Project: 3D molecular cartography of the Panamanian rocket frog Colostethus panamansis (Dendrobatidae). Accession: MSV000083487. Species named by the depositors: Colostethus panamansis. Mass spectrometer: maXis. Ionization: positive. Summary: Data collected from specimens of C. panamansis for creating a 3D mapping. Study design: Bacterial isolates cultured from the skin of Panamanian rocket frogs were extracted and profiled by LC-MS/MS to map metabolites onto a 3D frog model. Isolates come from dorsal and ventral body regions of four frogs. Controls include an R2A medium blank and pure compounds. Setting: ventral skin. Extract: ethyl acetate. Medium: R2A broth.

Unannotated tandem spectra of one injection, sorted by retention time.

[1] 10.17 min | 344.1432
m/z;I
240.2297;1.00
141.1025;0.41
211.1067;0.21
241.2404;0.14
183.1747;0.13
212.1161;0.10
131.0804;0.08
186.0767;0.07
169.0936;0.07
133.0949;0.06
176.1132;0.06
130.0424;0.06
143.0724;0.06
152.0583;0.06
106.0750;0.06
153.0604;0.05
244.1243;0.05
328.1672;0.05
141.0675;0.05
149.0180;0.05
231.1471;0.05
123.1161;0.05
260.0935;0.05
297.1732;0.05
188.0651;0.05
253.0924;0.05
226.0720;0.05
109.1027;0.04
111.0600;0.04
157.0998;0.04
173.0420;0.04
197.1536;0.04
238.1236;0.04
184.1052;0.04
198.0230;0.04
214.0440;0.04

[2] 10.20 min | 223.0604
m/z;I
137.0682;1.00
190.9969;0.73
209.0082;0.34
137.1015;0.28
207.0270;0.26
179.1217;0.23
180.1549;0.20
153.0108;0.17
138.0805;0.16
97.0613;0.16
182.0869;0.16
123.0494;0.15
145.0639;0.15
171.0546;0.14
198.9909;0.14
165.0650;0.14
148.0714;0.14
180.0817;0.14
211.0038;0.13
205.1066;0.13
178.0753;0.13
176.0314;0.13
192.0072;0.13
103.0556;0.12
191.9895;0.12
139.0937;0.11
176.0646;0.11

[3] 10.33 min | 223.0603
m/z;I
209.0118;1.00
191.0031;0.95
207.0356;0.92
169.0314;0.45
210.0104;0.29
192.0032;0.28
179.1140;0.28
136.0753;0.23
208.0363;0.21
118.9954;0.20
196.9762;0.19
108.0482;0.17
176.1459;0.15
150.0378;0.15
115.0518;0.14
164.9184;0.14
205.1246;0.14
133.0178;0.13
181.1405;0.12
109.0475;0.11
139.0549;0.11
193.0113;0.11
197.0177;0.11
136.1043;0.11
165.0292;0.11
162.9720;0.10
206.0972;0.10

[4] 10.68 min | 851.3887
m/z;I
437.1920;1.00
438.1932;0.50
549.4885;0.23
439.1964;0.09
453.1678;0.06
551.5223;0.06
441.2102;0.05
550.4843;0.05
225.0570;0.05
550.1968;0.05
480.6989;0.05
222.0827;0.04
312.1518;0.04
523.2172;0.04
550.4096;0.04
494.1773;0.04
509.1940;0.04
552.5103;0.04
382.0335;0.04
423.1279;0.04
556.1196;0.04
302.1661;0.04
768.5023;0.04
280.2550;0.04
574.1405;0.04
155.0778;0.04
280.1776;0.04
182.0388;0.04
228.0771;0.04
244.1254;0.04
808.3751;0.04
849.5519;0.04
170.0786;0.04
227.1024;0.04
263.0976;0.04
314.0836;0.04

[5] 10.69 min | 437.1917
m/z;I
437.1920;1.00
178.0717;0.23
224.0800;0.21
434.2343;0.08
225.0733;0.08
106.0469;0.06
161.0444;0.06
154.0685;0.06
152.0513;0.06
183.1040;0.05
213.1255;0.05
201.0257;0.05
285.0595;0.05
390.1797;0.05
130.0585;0.05
136.0613;0.05
215.0340;0.05
211.0376;0.05
183.0134;0.05
125.0729;0.05
177.9958;0.05
174.9661;0.05
169.0882;0.05
222.0811;0.05
371.1696;0.05
196.0270;0.04
419.2589;0.04
435.2230;0.04
135.0777;0.04
422.1729;0.04
306.0911;0.04
211.1395;0.04
267.1765;0.04
193.1262;0.04
214.0571;0.04
242.0737;0.04

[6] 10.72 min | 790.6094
m/z;I
150.0541;1.00
682.5554;0.38
286.1804;0.16
683.5617;0.14
163.1465;0.13
190.0875;0.12
244.1237;0.08
203.1760;0.08
217.1964;0.08
149.1315;0.07
684.5608;0.07
121.0993;0.07
259.2413;0.07
147.1154;0.07
422.3023;0.07
151.0569;0.07
328.2256;0.07
410.3000;0.06
189.1606;0.06
123.1204;0.06
327.2957;0.06
354.2443;0.06
206.1188;0.05
350.2541;0.05
175.1498;0.05
490.3745;0.05
436.3167;0.05
664.5587;0.05
478.3669;0.05
205.1892;0.04
464.3572;0.04
273.2523;0.04
245.2338;0.04
215.1730;0.04
233.2274;0.04
342.2447;0.04

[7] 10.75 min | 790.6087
m/z;I
150.0527;1.00
682.5648;0.37
683.5565;0.24
342.2357;0.16
164.0696;0.15
270.1554;0.14
341.2204;0.13
490.3590;0.13
684.5508;0.12
161.1367;0.11
232.1302;0.11
558.4316;0.11
151.0519;0.11
464.3479;0.10
546.4287;0.10
148.0581;0.10
177.1639;0.09
231.2144;0.09
105.0696;0.09
261.1628;0.09
288.0711;0.09
438.2326;0.09
123.1132;0.08
343.2354;0.08
381.2506;0.08
121.1019;0.08
499.0955;0.08
626.4801;0.08
460.2076;0.08
247.1351;0.08
179.1758;0.08
332.2249;0.08
404.1313;0.08
134.0545;0.08
173.0951;0.07
134.0838;0.07

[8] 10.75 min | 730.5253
m/z;I
589.5198;1.00
590.5172;0.36
591.5198;0.16
265.2546;0.15
135.1165;0.07
339.2889;0.07
109.1032;0.05
163.1550;0.04
365.1378;0.04
321.0807;0.04
111.1168;0.04
251.2388;0.04
727.4404;0.04
96.0891;0.04
168.0715;0.04
325.2746;0.04
151.1466;0.03
308.2902;0.03
413.1762;0.03
448.2500;0.03
667.2759;0.03
97.1001;0.03
189.0275;0.03
637.2917;0.03
285.1190;0.03
711.1213;0.03
507.3120;0.03
294.2735;0.03
377.1224;0.03
564.5367;0.03
239.0659;0.03
226.1789;0.03
351.1673;0.03
559.2422;0.03
273.1167;0.03
592.4892;0.03

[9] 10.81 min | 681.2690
m/z;I
679.4581;1.00
591.2841;0.30
678.4548;0.28
592.2722;0.21
510.1907;0.18
359.0959;0.15
367.2125;0.15
113.0637;0.15
376.1646;0.15
547.2889;0.14
678.5188;0.14
209.1151;0.14
333.1750;0.13
383.1597;0.13
263.1022;0.13
222.0339;0.12
309.1748;0.12
215.1010;0.12
254.0234;0.12
506.8429;0.12
545.2814;0.12
253.1123;0.12
139.0861;0.11
243.1128;0.11
264.2387;0.11
371.0833;0.11
371.1748;0.11
678.4022;0.11
205.0768;0.11
293.1021;0.11
506.2766;0.11
347.2238;0.11
530.2407;0.11
228.1631;0.10
357.1310;0.10
435.1126;0.10

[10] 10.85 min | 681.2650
m/z;I
679.4578;1.00
591.2896;0.77
545.2946;0.69
592.2864;0.66
664.0822;0.48
337.2344;0.48
353.2405;0.48
174.0970;0.46
635.2715;0.46
337.1066;0.46
245.2047;0.44
622.0368;0.44
245.0642;0.43
635.3013;0.41
173.0779;0.40
349.1943;0.39
391.2468;0.39
335.2220;0.38
309.2051;0.38
166.9801;0.37
298.2384;0.36
305.1220;0.36
234.0049;0.36
271.1279;0.35
369.2387;0.35
677.4528;0.34
464.1763;0.33
277.0397;0.32
537.5042;0.32
265.1548;0.32
289.1611;0.32
559.2595;0.32
532.2507;0.31
368.2238;0.30
589.2535;0.30
152.0580;0.30

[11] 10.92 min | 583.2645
m/z;I
583.2626;1.00
558.0051;0.11
537.2610;0.07
476.9737;0.06
371.1723;0.06
333.1027;0.06
303.1457;0.06
241.1482;0.06
566.0333;0.05
321.0822;0.05
335.2852;0.05
351.2072;0.05
382.0620;0.05
207.1115;0.05
423.1837;0.05
520.2246;0.05
182.1286;0.05
206.1027;0.05
338.1414;0.05
193.1309;0.05
568.1284;0.05
269.1339;0.04
395.1174;0.04
191.1206;0.04
118.0947;0.04
280.1730;0.04
414.3110;0.04
455.9601;0.04
538.2755;0.04
149.1290;0.04
115.0798;0.04
266.0780;0.04
364.1398;0.04
369.1291;0.04
323.9395;0.04
271.0823;0.04

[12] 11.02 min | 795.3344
m/z;I
795.3395;1.00
705.3436;0.14
749.3230;0.09
312.1132;0.05
750.3639;0.05
227.1027;0.05
298.0894;0.05
525.1249;0.05
374.2566;0.05
462.1582;0.04
284.0830;0.04
473.2231;0.04
354.1789;0.04
157.1304;0.04
198.9991;0.04
276.1331;0.04
535.4555;0.04
214.9902;0.04
301.2527;0.04
506.2376;0.04
437.1864;0.04
323.2033;0.04
313.0471;0.04
209.0767;0.04
403.0642;0.04
402.2168;0.04
543.3409;0.04
135.0383;0.04
223.0608;0.04
652.3440;0.04
187.1025;0.03
271.0972;0.03
420.1284;0.03
438.2188;0.03
287.1430;0.03
316.0979;0.03

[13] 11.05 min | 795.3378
m/z;I
795.3387;1.00
705.3394;0.18
539.3575;0.10
214.0123;0.09
490.1568;0.08
751.3584;0.07
255.1163;0.07
425.0303;0.07
749.3315;0.07
225.0504;0.07
296.0851;0.06
357.1584;0.06
398.1154;0.06
238.1146;0.06
288.8996;0.06
535.2336;0.06
608.1985;0.06
277.1182;0.06
394.0845;0.06
759.5038;0.06
296.9618;0.06
359.0000;0.06
330.0687;0.05
413.1828;0.05
510.1894;0.05
270.9864;0.05
284.1856;0.05
429.1481;0.05
263.0833;0.05
289.1797;0.05
569.3185;0.05
366.0791;0.05
408.0260;0.05
480.1930;0.05
500.3057;0.05
217.0837;0.05

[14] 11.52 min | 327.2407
m/z;I
327.2402;1.00
271.1759;0.35
215.1210;0.14
325.1655;0.09
272.1904;0.09
284.1533;0.06
270.1711;0.06
157.0677;0.04
230.1196;0.04
236.0682;0.04
105.0677;0.04
125.0862;0.04
135.1126;0.04
159.1153;0.04
282.1581;0.04
194.0769;0.04
255.1467;0.04
313.2694;0.04
283.1916;0.04
147.0414;0.03
272.1147;0.03
325.2057;0.03
160.0822;0.03
201.1270;0.03
205.1922;0.03
213.1046;0.03
281.1639;0.03
171.0826;0.03
237.1074;0.03
134.0331;0.03

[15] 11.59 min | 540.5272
m/z;I
282.2785;1.00
540.5325;0.82
256.2596;0.81
283.2652;0.67
311.2917;0.67
284.2912;0.56
285.2939;0.13
241.2169;0.12
281.2899;0.12
312.2906;0.12
274.2742;0.08
486.3172;0.07
461.2699;0.07
195.1045;0.07
479.2445;0.07
223.0630;0.06
485.3164;0.06
128.1032;0.06
311.3835;0.06
139.0404;0.06
205.0474;0.06
206.1188;0.06
258.2663;0.06
106.0888;0.06
302.3043;0.06
224.0655;0.06
305.2403;0.06
303.0699;0.05
312.3259;0.05
389.1576;0.05
363.3758;0.05
257.2679;0.05
301.0604;0.05
95.0866;0.05
155.1029;0.05
195.0790;0.05

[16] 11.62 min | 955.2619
m/z;I
554.0056;1.00
955.2614;0.23
555.0168;0.17
103.0743;0.09
147.0965;0.06
686.0862;0.06
556.0110;0.06
383.1800;0.05
133.0872;0.05
155.1058;0.05
889.8289;0.04
104.0839;0.04
239.2336;0.04
512.1894;0.04
725.5380;0.04
666.0323;0.04
812.5330;0.04
106.0635;0.04
164.9209;0.04
153.0621;0.04
205.0795;0.04
291.1333;0.04
392.1078;0.04
465.9674;0.04
471.2301;0.04
564.5031;0.04
265.1437;0.03
708.2753;0.03
221.0941;0.03
382.1562;0.03
841.0745;0.03
173.0603;0.03
356.0078;0.03
149.0568;0.03
474.1786;0.03
190.9817;0.03

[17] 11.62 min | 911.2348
m/z;I
554.0072;1.00
103.0742;0.21
555.0125;0.20
911.2423;0.18
642.0649;0.07
147.0994;0.07
132.0604;0.06
556.0041;0.05
553.9094;0.05
909.5952;0.05
373.1564;0.05
686.0793;0.05
358.2405;0.05
908.5726;0.05
326.0715;0.04
191.1257;0.04
909.4236;0.04
604.5052;0.04
908.6306;0.04
895.2266;0.04
301.1241;0.04
398.2811;0.03
349.1191;0.03
401.1469;0.03
553.7196;0.03
723.3702;0.03
473.4229;0.03
393.2170;0.03
627.3515;0.03
485.1087;0.03
555.8502;0.03
643.0704;0.03
909.3483;0.03
309.3284;0.03
183.0759;0.03
556.4404;0.03

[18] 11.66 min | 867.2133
m/z;I
554.0077;1.00
867.2260;0.20
555.0040;0.17
563.5070;0.13
561.4859;0.12
103.0736;0.08
564.5084;0.07
567.4886;0.07
556.0250;0.07
566.4777;0.06
147.1038;0.06
642.0873;0.06
122.0576;0.05
235.1478;0.05
565.4790;0.05
565.5071;0.05
107.0901;0.05
196.1019;0.04
686.0989;0.04
235.1682;0.04
190.9891;0.04
111.1166;0.04
133.0839;0.04
191.1301;0.04
400.0909;0.04
780.5332;0.04
364.1526;0.04
476.1522;0.04
223.0330;0.04
148.1092;0.04
95.0851;0.04
261.2175;0.03
407.0271;0.03
850.1862;0.03
680.4883;0.03
120.0135;0.03

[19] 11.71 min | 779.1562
m/z;I
554.0083;1.00
777.5312;0.17
555.0066;0.12
223.0588;0.12
556.0029;0.10
169.0784;0.09
103.0776;0.09
356.0659;0.08
381.1892;0.07
223.1566;0.07
467.1991;0.07
321.2572;0.06
229.1226;0.06
258.9764;0.06
372.0956;0.06
117.1040;0.06
256.7244;0.06
330.9812;0.06
686.0959;0.06
254.8748;0.06
324.1468;0.06
328.2390;0.06
489.1949;0.06
398.2723;0.06
686.1559;0.06
259.0661;0.06
261.0421;0.05
255.9466;0.05
591.3553;0.05
123.0393;0.05
222.1315;0.05
267.0056;0.05
444.3153;0.05
537.3216;0.05
434.1686;0.05
451.2807;0.05

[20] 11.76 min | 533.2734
m/z;I
533.2804;1.00
433.1583;0.11
282.2814;0.07
531.3757;0.06
112.0726;0.05
156.0671;0.05
203.1000;0.05
147.1124;0.05
139.0356;0.04
208.0598;0.04
213.1643;0.04
203.0667;0.04
307.7538;0.04
250.9910;0.04
174.0351;0.04
319.2201;0.04
324.1207;0.04
169.0551;0.04
471.2818;0.04
330.0210;0.04
123.0799;0.04
186.0789;0.04
308.7422;0.04
174.9705;0.04
250.0960;0.03
299.1437;0.03
139.1163;0.03
175.0849;0.03
188.1066;0.03
365.1715;0.03
96.0736;0.03
401.1548;0.03
305.1208;0.03
325.0743;0.03
299.3136;0.03
239.0940;0.03

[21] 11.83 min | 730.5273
m/z;I
589.5190;1.00
590.5264;0.39
591.5344;0.14
294.2759;0.10
265.2536;0.06
592.5298;0.05
325.2810;0.04
97.1006;0.04
95.0832;0.04
233.2239;0.03
321.2796;0.03
121.0988;0.03
177.1111;0.03
234.2403;0.03
135.1173;0.03
295.2802;0.03
201.0851;0.03
109.1049;0.03
281.1327;0.03
589.6027;0.03
111.0861;0.03
339.2798;0.03
563.4980;0.02
177.0090;0.02
691.2421;0.02
163.1463;0.02
586.4886;0.02
604.2902;0.02
319.0279;0.02
695.3744;0.02
151.1520;0.02
164.0081;0.02

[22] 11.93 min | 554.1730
m/z;I
223.0616;1.00
355.0717;0.77
299.0631;0.75
551.6321;0.35
356.0714;0.32
285.0141;0.28
357.0624;0.24
371.1031;0.23
281.0501;0.15
225.0610;0.14
297.0857;0.13
287.0031;0.13
268.9723;0.12
300.0547;0.12
226.0446;0.11
303.0202;0.11
550.6328;0.11
266.9998;0.11
552.6268;0.10
285.9986;0.10
374.0883;0.09
372.0964;0.09
283.2802;0.08
133.0839;0.08
359.0216;0.08
552.3487;0.07
307.0197;0.07
281.1119;0.06
351.3174;0.06
227.0355;0.06
132.0606;0.06
351.0760;0.06
510.2225;0.05
297.2196;0.05
295.1541;0.05
123.0397;0.05

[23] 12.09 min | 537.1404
m/z;I
282.2780;1.00
355.0685;0.27
281.2937;0.21
299.0564;0.20
223.0648;0.17
461.2755;0.16
285.0451;0.12
283.2879;0.10
284.2752;0.10
535.3333;0.09
193.0972;0.09
299.3030;0.09
373.0884;0.07
285.0007;0.07
278.0947;0.06
227.0212;0.06
301.0589;0.06
225.0508;0.06
405.2429;0.05
281.0417;0.05
535.4753;0.05
97.0658;0.05
381.1593;0.05
136.0707;0.05
491.2855;0.05
257.0586;0.05
339.0723;0.05
229.1059;0.05
448.2705;0.05
496.2808;0.05
214.1157;0.05
356.0640;0.05
361.1604;0.05
226.0488;0.05
120.0803;0.04
133.0634;0.04

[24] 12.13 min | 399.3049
m/z;I
399.3084;1.00
291.1755;0.08
336.2306;0.07
152.8719;0.05
217.1127;0.04
109.0713;0.03
243.0811;0.03
199.1370;0.03
256.0371;0.03
154.8660;0.03
115.0827;0.03
120.9088;0.03
282.2169;0.03
209.0780;0.03
391.2527;0.03
196.1390;0.03
252.1556;0.03
108.0875;0.03
397.3311;0.03
254.1219;0.02
355.2139;0.02
102.0743;0.02
132.1030;0.02
236.1233;0.02
283.2669;0.02
194.0868;0.02
155.8618;0.02
220.0770;0.02
384.1576;0.02
137.0800;0.02
188.0581;0.02
135.0795;0.02
214.2219;0.02
383.2338;0.02
222.0981;0.02
192.0852;0.02

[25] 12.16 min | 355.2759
m/z;I
165.1315;1.00
103.0783;0.97
213.0922;0.81
154.0829;0.76
309.1484;0.76
178.1336;0.73
144.0857;0.69
226.0679;0.68
262.0875;0.65
340.3559;0.60
101.0232;0.60
161.0507;0.60
226.1372;0.60
225.0615;0.59
175.0423;0.58
296.1431;0.58
310.2130;0.58
237.0592;0.56
148.1157;0.54
256.0982;0.54
149.0711;0.53
264.1629;0.53
338.3316;0.53
178.0977;0.52
213.0670;0.49
156.8195;0.48
168.1006;0.48
245.1861;0.48

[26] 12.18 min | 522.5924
m/z;I
522.5952;1.00
477.2071;0.08
131.0673;0.06
327.2057;0.06
224.0607;0.06
135.0951;0.06
177.1150;0.05
282.0474;0.05
381.2379;0.05
185.0403;0.05
476.1977;0.05
270.1449;0.05
241.2170;0.05
306.1598;0.05
155.0792;0.04
317.1158;0.04
122.0327;0.04
283.1881;0.04
391.3140;0.04
143.0836;0.04
195.0642;0.04
297.2679;0.04
443.2860;0.04
199.0681;0.04
230.9871;0.04
237.1389;0.04
293.1334;0.04
297.1515;0.04
367.1315;0.04
202.1036;0.04
209.0731;0.04
243.1583;0.04
380.1514;0.04
321.1412;0.04
328.1011;0.04
478.2784;0.04

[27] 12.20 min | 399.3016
m/z;I
399.3074;1.00
291.1693;0.14
336.2340;0.08
111.0793;0.07
156.8736;0.07
368.2279;0.07
253.1974;0.07
336.2055;0.06
154.8647;0.06
170.0770;0.06
239.1537;0.06
188.0483;0.06
360.2084;0.06
251.1434;0.05
313.1473;0.05
190.0583;0.05
135.0086;0.05
235.1481;0.05
338.1613;0.05
263.2312;0.05
161.0798;0.05
163.0976;0.05
123.1180;0.05
175.0209;0.04
233.1322;0.04
337.2305;0.04
292.1822;0.04
197.1076;0.04
241.0278;0.04
214.0900;0.04
338.2421;0.04
351.1971;0.04
205.2009;0.04
241.1089;0.04
137.1306;0.04
317.2234;0.04

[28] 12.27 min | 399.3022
m/z;I
336.2245;1.00
291.1754;0.61
109.1050;0.43
156.8693;0.37
337.2349;0.33
154.8661;0.32
124.0778;0.30
211.1511;0.30
175.0798;0.30
264.1847;0.30
223.1371;0.29
207.0973;0.28
373.0770;0.27
189.0918;0.26
234.1192;0.26
397.2947;0.26
397.2495;0.26
174.9790;0.25
221.1590;0.25
161.0948;0.24
269.0816;0.23
286.1248;0.23
102.9437;0.22
113.0905;0.22
125.0639;0.22
140.1152;0.22
260.0665;0.22
292.1683;0.22
365.2391;0.22
107.0923;0.21
98.9800;0.21
147.1107;0.21
266.1386;0.21
155.1101;0.20
163.1106;0.20
181.1728;0.20

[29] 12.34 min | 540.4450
m/z;I
282.2797;1.00
283.2817;0.34
299.3012;0.27
133.0849;0.19
281.3033;0.11
284.2828;0.11
177.1149;0.09
283.1700;0.08
116.0705;0.07
132.0934;0.07
327.2023;0.07
463.2694;0.07
192.9720;0.07
494.3423;0.07
300.1061;0.06
259.1265;0.06
538.5972;0.05
254.2462;0.05
488.3292;0.05
171.1213;0.05
350.1346;0.05
134.0893;0.05
263.1458;0.05
283.2412;0.05
254.1052;0.05
268.1927;0.05
487.3129;0.05
165.0184;0.05
537.5718;0.05
122.0720;0.04
363.0663;0.04
280.1328;0.04
157.0612;0.04
279.1359;0.04
318.2442;0.04
480.3440;0.04

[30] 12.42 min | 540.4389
m/z;I
282.2791;1.00
133.0836;0.32
283.2801;0.19
327.1974;0.14
299.3107;0.14
284.2855;0.13
300.3006;0.10
127.0894;0.09
281.2963;0.09
283.1832;0.08
149.0865;0.08
95.0838;0.07
485.3173;0.07
158.0612;0.07
538.2389;0.07
149.0217;0.07
283.0291;0.07
461.2747;0.07
232.1165;0.07
240.0869;0.07
286.0430;0.06
463.2740;0.06
161.0578;0.06
253.0850;0.06
537.2908;0.06
197.1854;0.06
333.0742;0.06
304.9236;0.06
114.0611;0.05
301.0638;0.05
281.1123;0.05
265.2239;0.05
279.2362;0.05
196.1071;0.05
205.1198;0.05
476.2034;0.05

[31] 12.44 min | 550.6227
m/z;I
550.6255;1.00
298.3426;0.03
225.0378;0.02
282.2788;0.02
299.3366;0.02
178.0192;0.02
194.0173;0.02
193.0146;0.01
306.1453;0.01
289.0064;0.01
163.1468;0.01
329.1920;0.01
237.1099;0.01
159.0973;0.01
280.9082;0.01
277.2180;0.01
292.1306;0.01
305.1340;0.01
120.0397;0.01
323.2294;0.01
456.1799;0.01
548.8486;0.01
207.0309;0.01
121.0959;0.01
135.0773;0.01
191.1035;0.01
151.0380;0.01
245.0951;0.01
323.1469;0.01
332.9746;0.01
225.1034;0.01
535.1939;0.01
231.0469;0.01
186.0886;0.01
198.1047;0.01
299.0632;0.01

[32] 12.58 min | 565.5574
m/z;I
310.3116;1.00
282.2791;0.98
283.2808;0.34
327.3357;0.23
281.2976;0.23
311.3163;0.14
299.3073;0.11
300.3190;0.11
328.3405;0.08
281.1583;0.08
189.0479;0.07
182.0533;0.07
563.3243;0.07
153.0544;0.06
175.9660;0.06
359.2030;0.06
387.1286;0.06
305.2073;0.06
173.0724;0.06
296.2556;0.06
383.3207;0.06
312.3559;0.05
477.2047;0.05
477.3590;0.05
252.1263;0.05
324.0739;0.05
107.0870;0.05
182.0782;0.05
317.1096;0.05
255.2318;0.05
501.2245;0.05
198.1345;0.05
343.1312;0.05
291.2395;0.05
518.3756;0.05
319.1609;0.04

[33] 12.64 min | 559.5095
m/z;I
559.5157;1.00
357.0714;0.10
256.9562;0.08
517.2840;0.07
182.0563;0.07
187.1004;0.06
251.0791;0.06
252.9828;0.06
203.0918;0.06
231.0118;0.06
173.0800;0.05
114.0614;0.05
516.1460;0.05
224.0653;0.05
226.0498;0.05
349.2149;0.05
228.0188;0.05
155.0687;0.04
412.1671;0.04
145.0111;0.04
209.2000;0.04
291.1292;0.04
471.2901;0.04
285.0204;0.04
423.2048;0.04
495.4222;0.04
285.9092;0.04
243.1151;0.04
353.1194;0.04
285.1412;0.04
373.0945;0.04
217.0600;0.04
501.3950;0.04
302.0495;0.04
371.1610;0.04
496.1242;0.04

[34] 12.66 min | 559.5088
m/z;I
95.0742;1.00
275.1217;0.99
219.0803;0.88
277.0388;0.87
286.9979;0.83
374.1046;0.83
225.1210;0.79
251.2293;0.76
486.0695;0.76
299.0274;0.75
154.0432;0.73
323.1552;0.73
225.0357;0.72
557.2720;0.72
557.1472;0.70
109.0661;0.70
403.3275;0.68
311.2871;0.67
274.0175;0.66
557.4454;0.66
356.0732;0.64
430.0825;0.64
259.0912;0.63
157.0756;0.61
475.4560;0.59
223.0689;0.59
251.0471;0.58
425.1816;0.58
532.4457;0.58
387.1649;0.57
440.1352;0.56
416.0624;0.55
181.0973;0.55
279.2595;0.55
322.1009;0.55
471.3653;0.55

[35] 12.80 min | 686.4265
m/z;I
223.0690;1.00
155.0472;0.75
341.0342;0.74
225.0436;0.71
331.1460;0.71
591.2866;0.68
123.0414;0.67
167.0484;0.67
173.1291;0.65
266.0518;0.65
133.0930;0.63
325.1604;0.63
125.0577;0.63
324.1293;0.63
362.0329;0.63
370.0869;0.59
359.0269;0.58
547.1257;0.57
132.0967;0.55
683.3405;0.55
139.1113;0.55
202.8955;0.54
337.1682;0.53
369.1704;0.53
521.4695;0.53
371.0611;0.51
315.0480;0.50
420.9903;0.49
586.2640;0.49
301.0557;0.49
412.2084;0.49
514.1537;0.49
349.1493;0.48
195.0970;0.47
303.0766;0.46
381.2550;0.45

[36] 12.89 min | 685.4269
m/z;I
685.4308;1.00
359.0331;0.24
355.0690;0.19
223.0614;0.17
360.0359;0.15
496.2632;0.09
217.9872;0.08
356.0657;0.07
341.0249;0.07
151.0850;0.07
285.0101;0.06
224.0619;0.06
179.1030;0.06
322.2588;0.06
371.1041;0.06
120.0095;0.06
267.9890;0.06
259.0525;0.06
153.0526;0.06
666.4615;0.06
133.0831;0.06
141.1713;0.06
429.0732;0.06
288.0119;0.05
401.9762;0.05
304.0238;0.05
553.3321;0.05
169.0797;0.05
125.1341;0.05
523.4801;0.05
609.3952;0.05
195.0568;0.05
197.0375;0.05
286.0143;0.05
175.1431;0.05
258.2306;0.05

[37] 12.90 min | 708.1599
m/z;I
357.0670;1.00
358.0674;0.59
356.0721;0.51
299.0645;0.49
355.0680;0.46
708.1688;0.42
361.0250;0.38
300.0598;0.36
223.0628;0.35
301.0616;0.32
285.0085;0.28
224.0644;0.27
167.0547;0.26
432.0860;0.24
225.0620;0.24
286.0072;0.23
302.0615;0.20
373.0918;0.20
226.0525;0.19
287.0068;0.18
359.0626;0.17
360.0262;0.17
374.1001;0.17
227.0400;0.16
359.0282;0.16
363.0334;0.15
362.0300;0.14
375.0880;0.12
431.0866;0.12
267.0013;0.11
371.0999;0.11
344.0119;0.11
430.0854;0.11
342.0171;0.10
269.0018;0.10
169.0524;0.09

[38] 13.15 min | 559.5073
m/z;I
323.1532;1.00
292.1471;0.95
424.1562;0.93
298.1067;0.91
557.4654;0.91
179.0680;0.85
280.0074;0.84
500.0074;0.83
132.9860;0.80
201.0662;0.80
557.2714;0.80
115.0709;0.79
450.1884;0.79
500.1185;0.79
178.0842;0.78
298.0438;0.77
496.1652;0.74
539.0159;0.74
319.0304;0.72
326.9944;0.71
468.1779;0.71
247.0179;0.70
231.0657;0.69
265.0925;0.68
522.2632;0.68
543.2822;0.68
517.3124;0.67
543.2458;0.67

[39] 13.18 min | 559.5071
m/z;I
557.4534;1.00
557.3346;0.76
167.0541;0.68
189.1334;0.61
313.1772;0.60
275.1288;0.59
285.1021;0.58
466.2043;0.57
183.1039;0.56
165.0361;0.55
207.1793;0.54
283.1462;0.54
161.1406;0.54
319.1653;0.54
517.2634;0.53
386.0977;0.52
359.1491;0.51
107.0054;0.50
195.1037;0.50
199.1398;0.48
358.2568;0.48
201.1157;0.48
396.1927;0.47
131.0098;0.46
225.0614;0.46
399.2012;0.46
258.2054;0.45
355.0723;0.45

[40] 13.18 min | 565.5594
m/z;I
282.2774;1.00
310.3123;0.83
283.2828;0.40
309.3265;0.33
311.3119;0.32
299.3019;0.23
281.2944;0.22
563.3793;0.11
477.2091;0.11
176.1167;0.10
300.3037;0.10
247.1441;0.10
288.1066;0.09
328.3391;0.09
211.0607;0.09
518.3666;0.09
130.1042;0.09
493.0807;0.08
562.3223;0.08
522.2255;0.08
168.1492;0.08
152.0593;0.07
327.3379;0.07
380.2341;0.07
562.5332;0.07
149.1292;0.07
198.1792;0.07
212.9641;0.06
354.9681;0.06
155.1237;0.06
111.0866;0.06
297.1256;0.06
391.1224;0.06
131.0129;0.06
331.2634;0.06
228.1129;0.06
